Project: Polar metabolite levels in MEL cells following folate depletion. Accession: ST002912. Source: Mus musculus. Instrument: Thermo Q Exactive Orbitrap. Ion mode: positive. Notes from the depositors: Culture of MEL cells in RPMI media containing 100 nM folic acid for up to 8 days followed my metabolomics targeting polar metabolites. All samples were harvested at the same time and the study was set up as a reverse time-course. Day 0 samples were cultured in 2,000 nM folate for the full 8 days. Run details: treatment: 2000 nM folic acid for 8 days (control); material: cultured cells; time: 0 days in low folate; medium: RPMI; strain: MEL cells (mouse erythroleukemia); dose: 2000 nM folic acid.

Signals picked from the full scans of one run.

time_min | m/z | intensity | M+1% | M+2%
19.89 | 424.812 | 6.5e4 | - | -
19.89 | 580.699 | 6.4e4 | - | -
19.89 | 252.048 | 6.4e4 | - | -
19.89 | 722.681 | 6.3e4 | - | -
19.89 | 898.548 | 6.2e4 | - | -
19.89 | 836.547 | 5.6e4 | - | -
19.89 | 90.055 | 5.2e4 | - | -
19.90 | 254.865 | 2.7e5 | - | -
19.90 | 418.756 | 8.0e4 | - | -
19.90 | 332.789 | 8.0e4 | - | -
19.92 | 476.744 | 7.9e5 | 6 | 43
19.92 | 370.753 | 6.9e5 | - | -
19.92 | 438.788 | 5.7e5 | 5 | 36
19.92 | 638.700 | 4.9e5 | 9 | 58
19.92 | 538.744 | 2.9e5 | - | -
19.92 | 598.682 | 2.0e5 | 22 | 42
19.92 | 318.783 | 1.9e5 | - | -
19.92 | 578.698 | 1.7e5 | - | -
19.92 | 614.655 | 1.5e5 | - | -
19.92 | 798.593 | 1.4e5 | - | -
19.92 | 762.636 | 1.3e5 | - | -
19.92 | 776.611 | 1.2e5 | - | -
19.92 | 380.783 | 1.1e5 | - | -
19.92 | 552.656 | 1.1e5 | - | -
19.92 | 540.742 | 1.1e5 | 8 | -
19.92 | 636.637 | 1.1e5 | - | -
19.92 | 492.692 | 1.1e5 | - | -
19.92 | 778.610 | 9.1e4 | - | -
19.92 | 494.689 | 8.8e4 | - | -
19.92 | 176.938 | 8.8e4 | - | -
19.92 | 332.162 | 7.9e4 | - | -
19.92 | 714.611 | 7.3e4 | - | -
19.92 | 480.740 | 7.2e4 | - | -
19.92 | 780.611 | 7.1e4 | - | -
19.92 | 576.635 | 6.6e4 | - | -
19.92 | 256.863 | 6.1e4 | - | -
19.92 | 508.665 | 5.9e4 | - | -
19.92 | 176.952 | 5.6e4 | - | -
19.92 | 228.886 | 5.2e4 | - | -
19.92 | 372.751 | 3.1e5 | - | -
19.92 | 514.700 | 2.5e5 | 13 | 59
19.94 | 576.700 | 3.4e5 | - | -
19.94 | 176.869 | 3.0e5 | - | -
19.94 | 676.655 | 3.0e5 | - | -
19.94 | 176.883 | 2.7e5 | - | -
19.94 | 198.899 | 2.3e5 | - | -
19.94 | 452.699 | 2.1e5 | - | -
19.94 | 678.654 | 1.5e5 | 33 | 55
19.94 | 280.827 | 1.1e5 | - | -
19.94 | 418.740 | 9.9e4 | - | -
19.94 | 454.697 | 9.5e4 | - | -
19.94 | 738.655 | 8.5e4 | - | -
19.94 | 800.592 | 8.4e4 | - | -
19.94 | 736.593 | 8.1e4 | - | -
19.94 | 616.653 | 7.8e4 | - | -
19.94 | 814.567 | 7.2e4 | - | -
19.94 | 180.877 | 6.9e4 | - | -
19.94 | 176.814 | 6.6e4 | - | -
19.94 | 716.609 | 6.2e4 | - | -
19.94 | 374.750 | 6.1e4 | - | -
19.94 | 626.723 | 5.3e4 | - | -
19.96 | 652.610 | 6.3e4 | - | -
19.99 | 236.838 | 1.1e5 | - | -
19.99 | 700.637 | 7.4e4 | - | -
19.99 | 554.653 | 6.5e4 | - | -
19.99 | 900.547 | 5.9e4 | - | -
19.99 | 336.810 | 1.7e5 | - | -
20.01 | 172.919 | 2.5e5 | - | -
20.01 | 277.094 | 7.9e4 | - | -
20.01 | 176.812 | 7.2e4 | - | -
20.01 | 860.593 | 7.2e4 | - | -
20.04 | 138.919 | 6.2e5 | - | -
20.04 | 243.980 | 1.2e5 | - | -
20.04 | 372.778 | 6.0e4 | - | -
20.04 | 216.909 | 5.4e4 | - | -
20.06 | 194.877 | 2.8e5 | - | -
20.06 | 250.843 | 1.8e5 | - | -
20.06 | 234.865 | 1.7e5 | - | -
20.06 | 152.920 | 1.5e5 | - | -
20.06 | 290.832 | 8.6e4 | - | -
20.06 | 198.923 | 7.6e4 | - | -
20.06 | 232.040 | 7.2e4 | - | -
20.06 | 236.863 | 6.9e4 | - | -
20.11 | 176.884 | 1.9e5 | - | -
20.16 | 137.980 | 7.5e4 | - | -
20.41 | 102.055 | 3.0e5 | - | -
20.41 | 90.091 | 1.5e5 | - | -
20.41 | 74.060 | 1.4e5 | - | -
20.41 | 84.044 | 1.1e5 | - | -
20.41 | 83.060 | 5.7e4 | - | -
20.41 | 101.071 | 5.3e4 | - | -
20.64 | 250.892 | 1.5e5 | - | -
20.64 | 306.858 | 6.3e4 | - | -
20.64 | 209.069 | 6.2e4 | - | -
20.74 | 89.107 | 1.1e5 | - | -
